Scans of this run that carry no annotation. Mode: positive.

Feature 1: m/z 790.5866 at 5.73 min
{"mz": [790.5903, 747.2961, 542.3394, 254.1436, 233.1807, 184.0735, 175.1393, 168.0382, 128.9541, 117.0920], "int": [100, 27, 29, 25, 51, 99, 29, 90, 32, 37]}

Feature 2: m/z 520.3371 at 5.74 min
{"mz": [520.3393, 518.3206, 502.3286, 185.0767, 184.0733, 125.0006], "int": [52, 10, 3, 4, 100, 5]}

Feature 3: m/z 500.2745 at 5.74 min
{"mz": [500.2707, 497.3576, 458.2401, 457.2282, 337.2673, 326.2788, 313.2761, 213.0209, 159.0811, 120.9648], "int": [100, 11, 15, 63, 20, 17, 14, 10, 9, 23]}

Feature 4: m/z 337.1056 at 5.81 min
{"mz": [337.1045, 306.0997, 279.2189, 277.1379, 241.0071, 227.0509, 214.8716, 167.0500, 151.0728, 123.1168], "int": [100, 3, 3, 3, 3, 3, 4, 4, 3, 3]}

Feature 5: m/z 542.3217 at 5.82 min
{"mz": [542.3242, 540.3220, 539.8273, 539.3191, 484.2495, 483.2482, 337.2729, 146.9849, 104.1059, 86.0939], "int": [70, 58, 5, 100, 12, 46, 6, 7, 34, 7]}

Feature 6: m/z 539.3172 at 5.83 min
{"mz": [539.3201, 537.8162, 537.3013, 484.2553, 483.2468, 337.2660, 337.2036, 184.0735, 146.9810, 104.1072], "int": [100, 8, 5, 11, 47, 7, 4, 6, 5, 24]}

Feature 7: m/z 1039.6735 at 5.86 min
{"mz": [1039.6641, 543.7593, 542.3215, 522.3479, 521.3516, 520.3398, 483.2518, 184.0734, 132.0510, 104.1079], "int": [60, 7, 15, 12, 25, 100, 10, 48, 7, 16]}

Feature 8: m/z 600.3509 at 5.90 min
{"mz": [600.3515, 564.3239, 547.3252, 546.3267, 314.2787, 313.2741, 234.0537, 172.0989, 154.0845, 136.0767], "int": [36, 28, 25, 100, 14, 96, 19, 17, 18, 16]}

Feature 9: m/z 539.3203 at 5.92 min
{"mz": [539.3218, 537.8120, 484.2481, 483.3026, 483.2467, 449.1399, 228.9118, 184.0726, 146.9838, 104.1057], "int": [100, 6, 3, 4, 24, 3, 3, 3, 5, 9]}

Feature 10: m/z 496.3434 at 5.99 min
{"mz": [496.3385, 478.3389, 313.2720, 185.0753, 184.0734, 125.0008], "int": [33, 2, 3, 10, 100, 7]}

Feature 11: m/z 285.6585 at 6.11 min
{"mz": [277.1569, 277.1295, 246.0390, 216.9808, 184.0721, 167.0440, 157.0152, 154.9449, 118.9206, 116.9444], "int": [77, 45, 42, 39, 100, 50, 39, 59, 89, 45]}

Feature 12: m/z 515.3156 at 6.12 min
{"mz": [515.3152, 460.2557, 459.2488, 415.2203, 314.2780, 313.2720, 184.0729, 146.9809, 104.1066, 86.0956], "int": [44, 13, 100, 3, 6, 18, 6, 12, 42, 5]}

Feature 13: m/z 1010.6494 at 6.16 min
{"mz": [520.3318, 519.3229, 518.3216, 515.3230, 497.3384, 460.2539, 459.2488, 184.1063, 184.0734, 104.1081], "int": [6, 39, 100, 11, 6, 15, 58, 5, 9, 18]}

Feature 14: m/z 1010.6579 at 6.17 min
{"mz": [727.8756, 520.3232, 519.3224, 518.3217, 496.3326, 460.2551, 459.2512, 313.2741, 146.9853, 104.1075], "int": [7, 8, 15, 100, 17, 20, 67, 7, 10, 22]}

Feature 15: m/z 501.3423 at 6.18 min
{"mz": [501.3417, 499.3465, 498.3447, 480.3330, 459.2449, 186.0757, 185.0769, 184.0741, 105.1097, 104.1063], "int": [10, 25, 100, 5, 4, 9, 18, 39, 13, 24]}

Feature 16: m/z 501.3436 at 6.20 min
{"mz": [501.3444, 499.3534, 498.3419, 340.2957, 339.2862, 186.0810, 185.0753, 184.0725, 121.0983, 104.1085], "int": [38, 24, 100, 9, 12, 31, 27, 53, 8, 15]}

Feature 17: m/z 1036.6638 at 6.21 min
{"mz": [948.0665, 836.0443, 748.7355, 541.3286, 519.3256, 518.3256, 496.3406, 460.2506, 459.2529, 104.1073], "int": [12, 10, 11, 10, 29, 100, 13, 34, 36, 58]}

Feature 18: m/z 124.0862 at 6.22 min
{"mz": [124.0860, 108.0637, 83.9763, 83.0606], "int": [100, 2, 2, 2]}

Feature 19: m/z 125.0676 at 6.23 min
{"mz": [84.9593, 83.0570], "int": [100, 19]}

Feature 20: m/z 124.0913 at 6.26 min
{"mz": [124.0871, 124.0397, 123.0919], "int": [100, 5, 11]}

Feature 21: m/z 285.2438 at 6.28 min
{"mz": [285.2423, 275.1563, 265.2566, 239.1458, 239.0759, 231.9925, 185.0086, 177.1289, 138.1378, 85.1039], "int": [100, 24, 12, 9, 9, 10, 11, 9, 10, 17]}

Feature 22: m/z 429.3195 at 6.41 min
{"mz": [429.3191, 427.3690, 427.3333, 427.2054, 426.3515, 372.7605, 313.2774, 284.0682, 226.9299, 124.0420], "int": [100, 11, 8, 9, 10, 5, 5, 5, 7, 5]}

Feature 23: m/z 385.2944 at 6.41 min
{"mz": [385.2899, 383.1565, 359.2169, 328.2135, 255.2045, 175.0453, 129.1250, 123.0444, 120.0566, 104.0472], "int": [100, 8, 10, 8, 8, 10, 8, 8, 8, 8]}

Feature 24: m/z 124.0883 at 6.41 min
{"mz": [124.0868, 108.0585, 83.0609], "int": [100, 4, 3]}

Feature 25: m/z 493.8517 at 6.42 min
{"mz": [478.3405, 313.2769, 258.1122, 247.1790, 185.0835, 184.0749, 125.0004, 104.1068, 86.9132, 86.0936], "int": [6, 7, 3, 3, 3, 100, 10, 38, 3, 4]}

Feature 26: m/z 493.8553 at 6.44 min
{"mz": [478.3292, 353.3213, 326.2910, 313.2717, 185.0764, 184.0731, 146.9924, 125.0011, 104.1064, 86.0975], "int": [9, 7, 3, 10, 4, 100, 5, 6, 45, 5]}

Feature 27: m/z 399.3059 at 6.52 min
{"mz": [399.3110, 397.2885, 359.2422, 339.2563, 329.2041, 218.8589, 189.0885, 151.1487, 85.0271, 80.9503], "int": [100, 11, 6, 7, 8, 6, 8, 6, 22, 9]}

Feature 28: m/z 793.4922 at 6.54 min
{"mz": [793.4915, 790.5643, 748.4939, 747.4926, 689.4395, 538.5306, 313.2763, 184.0753, 169.0367, 104.1035], "int": [100, 16, 10, 17, 16, 11, 10, 30, 13, 12]}

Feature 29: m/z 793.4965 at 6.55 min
{"mz": [793.4897, 789.5678, 747.4822, 551.1519, 459.2481, 453.3268, 287.0370, 264.2688, 184.0720, 183.2133], "int": [100, 12, 16, 7, 11, 8, 10, 8, 24, 7]}

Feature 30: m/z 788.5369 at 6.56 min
{"mz": [786.6548, 785.6512, 331.0255, 270.0842, 246.8725, 203.1249, 185.0776, 184.0727, 184.0502, 87.0431], "int": [27, 18, 13, 13, 9, 15, 14, 100, 18, 19]}

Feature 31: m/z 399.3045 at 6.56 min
{"mz": [399.3081, 377.0110, 351.3458, 341.2562, 303.1994, 271.0795, 235.1326, 167.0749, 85.0266, 81.0663], "int": [100, 9, 6, 12, 6, 6, 8, 6, 7, 7]}

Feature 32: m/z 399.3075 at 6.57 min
{"mz": [399.3102, 397.1920, 357.2301, 341.2715, 302.0995, 209.0010, 194.8125, 128.9559, 96.0250, 85.0258], "int": [100, 9, 15, 8, 11, 8, 11, 9, 8, 9]}

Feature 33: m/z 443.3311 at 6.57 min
{"mz": [443.3348, 382.0231, 329.1542, 296.1243, 246.9954, 137.1321, 106.0736, 104.0484, 93.0687, 87.0448], "int": [100, 7, 10, 8, 7, 15, 8, 10, 9, 7]}

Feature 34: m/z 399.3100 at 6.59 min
{"mz": [399.3069, 341.2778, 324.3307, 299.2576, 246.9480, 233.9203, 195.9900, 87.0326, 85.1022, 85.0269], "int": [100, 6, 6, 10, 6, 6, 11, 7, 7, 12]}

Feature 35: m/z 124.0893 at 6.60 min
{"mz": [124.0867, 84.0432], "int": [100, 2]}

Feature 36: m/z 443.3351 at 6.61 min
{"mz": [443.3348, 416.3047, 400.1775, 399.7993, 339.0257, 275.2724, 273.2270, 258.2426, 201.1564, 142.0322], "int": [100, 3, 3, 3, 2, 2, 2, 2, 2, 2]}

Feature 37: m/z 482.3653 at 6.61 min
{"mz": [482.3637, 466.3727, 465.3770, 341.3030, 339.2769, 313.2776, 184.0734, 124.9986, 104.1072, 95.0885], "int": [100, 11, 31, 25, 15, 24, 41, 14, 15, 13]}

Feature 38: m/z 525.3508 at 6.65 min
{"mz": [523.3651, 522.3569, 342.3042, 341.3042, 339.2885, 337.2685, 186.1297, 184.0747, 166.1713, 104.1082], "int": [39, 53, 23, 43, 25, 16, 20, 100, 20, 17]}

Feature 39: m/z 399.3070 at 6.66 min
{"mz": [399.3107, 397.3020, 382.2417, 335.1819, 292.0631, 195.0978, 171.1020, 162.1047, 137.0530, 126.0202], "int": [100, 3, 3, 3, 3, 3, 3, 3, 4, 4]}

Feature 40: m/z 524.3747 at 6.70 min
{"mz": [524.3720, 522.3519, 510.4097, 377.2717, 341.3070, 327.2027, 184.0736, 168.0365, 125.0008, 104.1080], "int": [40, 35, 6, 11, 17, 27, 100, 6, 9, 6]}

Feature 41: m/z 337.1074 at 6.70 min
{"mz": [337.1094, 243.1384, 238.1014, 237.9227, 237.0958, 220.0818, 184.9800, 169.2018, 95.0818, 91.0586], "int": [100, 3, 3, 3, 3, 3, 4, 4, 3, 4]}

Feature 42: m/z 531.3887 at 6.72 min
{"mz": [531.3873, 529.2559, 507.5822, 457.2399, 245.9677, 200.0415, 195.0058, 192.9131, 104.1070, 83.0877], "int": [100, 3, 3, 3, 4, 3, 8, 3, 4, 3]}

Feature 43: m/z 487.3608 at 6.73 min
{"mz": [487.3643, 485.3580, 468.4659, 337.2745, 314.2785, 313.2770, 299.2664, 218.9207, 186.0153, 88.0393], "int": [100, 3, 3, 3, 2, 13, 4, 2, 2, 2]}

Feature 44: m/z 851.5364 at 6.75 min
{"mz": [851.5312, 848.5953, 806.5176, 805.5304, 651.2499, 497.2853, 473.2700, 387.1866, 378.2675, 377.2721], "int": [100, 8, 12, 15, 9, 8, 14, 8, 24, 48]}

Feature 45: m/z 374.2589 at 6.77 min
{"mz": [374.2615, 337.2750, 337.2102, 263.2402, 263.2060, 245.2274, 206.1259, 121.1031, 97.1023, 95.0846], "int": [100, 25, 27, 58, 19, 56, 16, 16, 14, 22]}

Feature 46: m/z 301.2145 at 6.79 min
{"mz": [301.2114, 283.2776, 255.2055, 180.1148, 166.1184, 139.1078, 131.0813, 123.1163, 105.0702, 80.9489], "int": [100, 7, 6, 7, 9, 5, 7, 6, 7, 9]}

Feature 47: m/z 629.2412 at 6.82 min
{"mz": [629.2391, 598.2156, 574.3551, 554.2275, 553.2261, 553.1533, 496.1834, 451.2303, 318.1938, 304.1588], "int": [70, 18, 17, 37, 100, 21, 10, 10, 11, 11]}

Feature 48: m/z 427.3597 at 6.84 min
{"mz": [427.3593, 411.3256, 404.1783, 343.2908, 336.3237, 295.1601, 273.2400, 214.9763, 168.0291, 85.0295], "int": [100, 45, 32, 37, 30, 31, 37, 30, 43, 51]}

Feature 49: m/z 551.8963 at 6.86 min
{"mz": [550.3750, 331.2178, 319.1499, 244.1701, 243.1747, 186.1280, 175.1353, 155.0099, 117.0923, 80.9467], "int": [42, 36, 23, 34, 25, 41, 48, 37, 100, 25]}

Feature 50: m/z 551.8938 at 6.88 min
{"mz": [508.3032, 486.1027, 317.0608, 302.1434, 286.0471, 285.1735, 221.1410, 186.1206, 184.0751, 117.0898], "int": [19, 21, 21, 19, 18, 18, 21, 50, 100, 49]}

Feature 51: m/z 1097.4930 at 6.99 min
{"mz": [551.2573, 550.2546, 549.2510, 547.3660, 546.3509, 524.3737, 522.2584, 521.2587, 493.2624, 447.2148], "int": [14, 49, 100, 3, 3, 2, 4, 11, 4, 3]}

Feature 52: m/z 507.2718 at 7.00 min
{"mz": [507.2704, 505.3098, 505.2422, 504.3002, 462.2556, 367.3217, 337.2692, 314.2752, 313.2721, 164.0084], "int": [100, 16, 11, 20, 9, 11, 9, 10, 14, 12]}

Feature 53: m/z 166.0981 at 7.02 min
{"mz": [166.0961, 148.0858, 145.0652, 139.0937, 125.0907, 124.0859, 123.0906, 95.0892, 86.0225, 84.9616], "int": [61, 5, 10, 5, 13, 100, 5, 8, 6, 4]}

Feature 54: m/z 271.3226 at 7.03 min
{"mz": [230.1391, 226.2130, 184.8569, 171.0481, 164.9267, 139.0793, 136.9347, 130.0849, 89.0586, 83.0865], "int": [100, 44, 47, 40, 40, 51, 58, 51, 60, 91]}

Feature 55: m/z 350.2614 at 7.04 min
{"mz": [350.2573, 331.2846, 331.2169, 315.2892, 314.2808, 313.2746, 239.2369, 231.1480, 95.0885, 83.0850], "int": [100, 19, 17, 22, 18, 80, 50, 17, 17, 27]}

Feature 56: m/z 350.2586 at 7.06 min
{"mz": [350.2571, 331.2862, 331.2185, 314.2794, 313.2734, 240.2379, 239.2376, 223.0444, 167.0189, 109.0992], "int": [62, 30, 24, 29, 100, 28, 92, 27, 22, 25]}

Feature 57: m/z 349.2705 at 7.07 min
{"mz": [349.2737, 335.0048, 331.2815, 313.2785, 239.2419, 180.1402, 151.0965, 100.1102, 90.9751, 89.0509], "int": [100, 5, 6, 41, 10, 7, 5, 6, 5, 7]}

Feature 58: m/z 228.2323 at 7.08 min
{"mz": [228.2338, 212.1355, 181.1217, 163.0058, 148.9995, 145.9301, 100.0999, 99.1145, 90.9760, 83.0877], "int": [100, 6, 4, 5, 5, 6, 6, 4, 4, 12]}

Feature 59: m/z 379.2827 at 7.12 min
{"mz": [379.2843, 341.0247, 336.1897, 332.2727, 221.1584, 195.0945, 187.1111, 184.0756, 147.9322, 128.0253], "int": [100, 4, 7, 5, 5, 5, 4, 4, 4, 4]}

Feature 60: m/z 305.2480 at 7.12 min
{"mz": [305.2503, 287.2339, 235.1711, 207.1410, 157.1000, 151.1515, 147.1146, 137.1358, 133.1030, 121.0983], "int": [100, 18, 14, 16, 21, 18, 16, 14, 26, 25]}

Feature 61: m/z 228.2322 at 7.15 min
{"mz": [228.2348, 181.1592, 140.9954, 137.0981, 110.1043, 107.0838, 98.0924, 95.0851, 90.9743, 83.0883], "int": [100, 4, 4, 4, 3, 6, 5, 3, 10, 15]}

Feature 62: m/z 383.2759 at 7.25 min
{"mz": [383.2794, 381.3363, 381.3004, 381.2514, 381.1298, 184.0764, 184.0393, 139.0769, 127.1161, 95.0872], "int": [100, 17, 27, 9, 12, 9, 9, 13, 10, 11]}

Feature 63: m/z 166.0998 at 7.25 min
{"mz": [166.0978, 162.0139, 150.0689, 149.0775, 125.0729, 124.9249, 124.0869, 122.0724, 84.0571, 81.0394], "int": [87, 7, 5, 4, 13, 5, 100, 4, 5, 6]}

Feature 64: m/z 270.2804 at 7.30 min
{"mz": [270.2823, 234.2342, 230.1386, 213.0795, 173.0507, 152.0072, 121.1036, 97.1000, 88.0767, 85.0987], "int": [100, 7, 25, 9, 7, 11, 9, 7, 10, 8]}

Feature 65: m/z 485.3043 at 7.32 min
{"mz": [482.3275, 467.2715, 449.2641, 342.3073, 341.3065, 314.2774, 313.2749, 247.0577, 229.0448, 155.0107], "int": [5, 3, 5, 3, 5, 13, 100, 4, 5, 12]}

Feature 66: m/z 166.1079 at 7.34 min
{"mz": [151.0181, 150.0636, 148.0885, 147.0887, 125.0834, 124.0861, 109.0018, 107.0595], "int": [5, 6, 7, 8, 14, 100, 5, 11]}

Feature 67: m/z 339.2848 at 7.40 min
{"mz": [337.2761, 337.1053, 298.1675, 296.1898, 280.0279, 277.1418, 262.0522, 251.1291, 174.0352, 135.0856], "int": [7, 100, 6, 6, 7, 7, 7, 11, 11, 13]}

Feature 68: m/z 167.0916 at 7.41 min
{"mz": [167.0912, 150.0206, 149.0869, 149.0247, 148.0852, 126.0558, 125.0751, 124.0861, 85.0413, 81.0423], "int": [11, 9, 7, 4, 5, 9, 8, 100, 4, 4]}

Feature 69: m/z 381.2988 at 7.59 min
{"mz": [381.2992, 379.2870, 357.1933, 339.2199, 338.3489, 292.1188, 184.8871, 184.0696, 124.0610, 97.1059], "int": [100, 15, 10, 14, 31, 11, 11, 11, 9, 9]}

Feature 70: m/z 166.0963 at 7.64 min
{"mz": [166.0985, 150.0639, 148.0905, 126.9493, 125.1056, 125.0826, 124.1177, 124.0877, 95.0867, 84.0448], "int": [100, 4, 6, 3, 3, 3, 4, 61, 4, 4]}

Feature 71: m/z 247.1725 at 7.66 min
{"mz": [247.1699, 228.2321, 212.1505, 208.0185, 206.1373, 148.0863, 130.1010, 124.0877, 124.0662, 121.1021], "int": [20, 10, 10, 11, 15, 18, 9, 100, 20, 12]}

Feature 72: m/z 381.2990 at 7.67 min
{"mz": [381.2977, 379.2894, 353.3938, 335.2818, 241.0404, 190.0816, 184.0764, 173.0792, 109.1028, 97.1039], "int": [100, 10, 9, 9, 7, 7, 12, 7, 15, 9]}

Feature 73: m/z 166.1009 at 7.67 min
{"mz": [166.0987, 149.0672, 148.0882, 126.0555, 125.0969, 125.0784, 124.0871, 84.0418, 83.0619, 79.0505], "int": [100, 8, 20, 6, 5, 10, 88, 4, 4, 4]}

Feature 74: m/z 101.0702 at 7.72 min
{"mz": [101.0711, 83.0857], "int": [100, 15]}

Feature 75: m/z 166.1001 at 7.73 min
{"mz": [166.0975, 138.0360, 126.0648, 125.0866, 125.0693, 124.0870, 123.0953, 121.0772, 84.0424], "int": [100, 4, 6, 7, 11, 98, 5, 6, 4]}

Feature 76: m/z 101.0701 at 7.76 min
{"mz": [101.0711, 98.0081], "int": [100, 13]}

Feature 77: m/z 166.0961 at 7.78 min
{"mz": [166.0985, 149.1311, 148.0875, 137.1083, 125.0852, 124.0869, 120.0815, 109.0005, 107.0654, 84.0395], "int": [100, 5, 6, 5, 19, 92, 5, 5, 5, 5]}

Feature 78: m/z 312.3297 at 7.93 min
{"mz": [312.3280, 310.3206, 282.9943, 271.1768, 270.2837, 217.1199, 216.0129, 159.0747, 149.0581, 88.0723], "int": [100, 6, 6, 8, 28, 6, 5, 5, 7, 6]}

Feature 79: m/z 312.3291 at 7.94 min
{"mz": [312.3272, 271.2927, 270.2834, 242.8511, 231.9188, 149.1329, 148.0958, 145.8591, 138.0634, 105.0338], "int": [100, 5, 12, 7, 3, 3, 4, 6, 6, 4]}

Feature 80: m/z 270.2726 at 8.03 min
{"mz": [254.2631, 230.1420, 225.1906, 220.0200, 150.0696, 85.0991, 82.9440], "int": [25, 100, 18, 19, 23, 21, 20]}

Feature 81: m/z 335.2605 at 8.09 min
{"mz": [335.2584, 333.1744, 165.1257, 150.0556, 121.0761, 113.0602, 109.1056, 107.0866, 95.0870, 93.0682], "int": [100, 10, 7, 7, 7, 7, 10, 11, 7, 7]}

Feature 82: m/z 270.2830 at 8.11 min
{"mz": [270.2820, 254.0876, 231.1329, 231.1143, 230.1416, 227.1020, 184.8724, 130.1262, 112.1223, 86.1042], "int": [100, 5, 4, 4, 16, 5, 4, 5, 4, 6]}

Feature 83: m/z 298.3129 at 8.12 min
{"mz": [298.3135, 288.7279, 280.1480, 257.2585, 239.2339, 184.8918, 182.8922, 176.1190, 133.0856, 104.0070], "int": [100, 2, 2, 2, 3, 11, 2, 2, 2, 2]}

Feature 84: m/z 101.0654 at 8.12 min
{"mz": [101.0715, 100.1139, 100.0668], "int": [100, 21, 5]}

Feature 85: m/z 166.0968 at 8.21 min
{"mz": [166.0994, 148.0844, 142.9680, 125.0747, 124.0874, 123.0909, 107.0569, 102.1001, 83.0618, 81.0433], "int": [100, 4, 3, 20, 96, 2, 3, 4, 3, 7]}

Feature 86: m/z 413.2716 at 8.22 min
{"mz": [413.2676, 411.3557, 411.2000, 411.1677, 395.1283, 301.1510, 295.2543, 216.9198, 176.0685, 109.1035], "int": [100, 11, 8, 5, 6, 8, 6, 5, 7, 6]}

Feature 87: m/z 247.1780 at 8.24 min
{"mz": [231.1254, 206.1383, 189.1219, 165.1122, 163.1012, 148.0917, 124.0879, 107.9677, 104.0057, 83.0620], "int": [5, 13, 8, 11, 5, 14, 100, 6, 5, 9]}

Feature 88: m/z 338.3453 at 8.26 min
{"mz": [338.3461, 336.2051, 321.3245, 303.3064, 296.3073, 254.2477, 226.2162, 149.1321, 97.1044, 83.0859], "int": [100, 9, 10, 11, 10, 7, 10, 6, 9, 9]}

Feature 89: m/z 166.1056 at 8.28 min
{"mz": [150.0692, 148.0917, 125.0911, 125.0782, 124.0879, 124.0665, 124.0451, 122.0728, 107.0624, 83.0613], "int": [15, 11, 24, 16, 100, 15, 7, 5, 6, 7]}

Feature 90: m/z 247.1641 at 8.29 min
{"mz": [192.0915, 190.1204, 187.1239, 165.1125, 148.9815, 148.0864, 124.0878, 121.9646, 107.9627, 107.0589], "int": [7, 7, 7, 15, 6, 11, 100, 6, 7, 8]}

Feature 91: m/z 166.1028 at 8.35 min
{"mz": [148.1136, 148.0860, 125.0769, 124.9958, 124.0872, 123.0902, 107.0853, 107.0636, 94.9487, 83.0617], "int": [4, 9, 3, 3, 100, 4, 3, 4, 4, 9]}

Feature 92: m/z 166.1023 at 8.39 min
{"mz": [166.1007, 148.0870, 126.1295, 125.0840, 124.0880, 122.0730, 107.0616], "int": [85, 4, 2, 7, 100, 3, 3]}

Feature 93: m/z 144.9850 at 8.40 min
{"mz": [144.9842, 142.0905, 131.9591, 123.9675, 121.9664, 104.0459, 86.0619, 85.0415, 85.0274], "int": [36, 4, 13, 4, 100, 7, 5, 10, 3]}

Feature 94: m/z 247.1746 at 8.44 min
{"mz": [228.2335, 217.0826, 207.1269, 206.1476, 189.1687, 166.1086, 148.0886, 125.0879, 124.0884, 124.0669], "int": [3, 3, 5, 7, 3, 6, 5, 12, 100, 5]}

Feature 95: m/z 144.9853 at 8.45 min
{"mz": [144.9826, 131.9641, 122.9712, 121.9681, 116.9735, 104.0432, 85.0443], "int": [28, 9, 5, 100, 5, 7, 13]}

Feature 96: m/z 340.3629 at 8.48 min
{"mz": [340.3634, 338.3306, 338.1143, 303.2482, 279.2509, 254.1286, 237.1680, 98.0072, 88.0755, 80.9496], "int": [100, 10, 9, 4, 6, 4, 5, 7, 8, 5]}

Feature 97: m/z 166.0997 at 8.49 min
{"mz": [166.0998, 148.0884, 148.0731, 140.0329, 138.1055, 125.0787, 124.0878, 107.0629, 84.0319, 83.0592], "int": [100, 11, 4, 3, 4, 11, 97, 3, 6, 4]}

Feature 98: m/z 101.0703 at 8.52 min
{"mz": [101.0711, 83.0860], "int": [100, 12]}

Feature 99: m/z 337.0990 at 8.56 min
{"mz": [337.1039, 335.2318, 335.1866, 321.3099, 282.2470, 270.9808, 169.0325, 132.9933, 85.0991, 80.9457], "int": [100, 7, 17, 4, 5, 6, 7, 4, 4, 5]}

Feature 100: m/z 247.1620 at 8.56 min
{"mz": [247.1595, 228.1513, 190.1143, 190.0636, 173.0927, 148.0904, 132.0719, 126.0801, 124.0857, 83.0583], "int": [11, 6, 5, 7, 5, 14, 6, 5, 100, 5]}

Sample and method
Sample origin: Homo sapiens
Mass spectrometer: impact
Sample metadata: time: day 24; method: C18 reverse phase, ESI positive, Maxis Impact HD; material: feces; extract: ethanol-water (9:1); clinical group: healthy
Data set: Malawi Legume Study
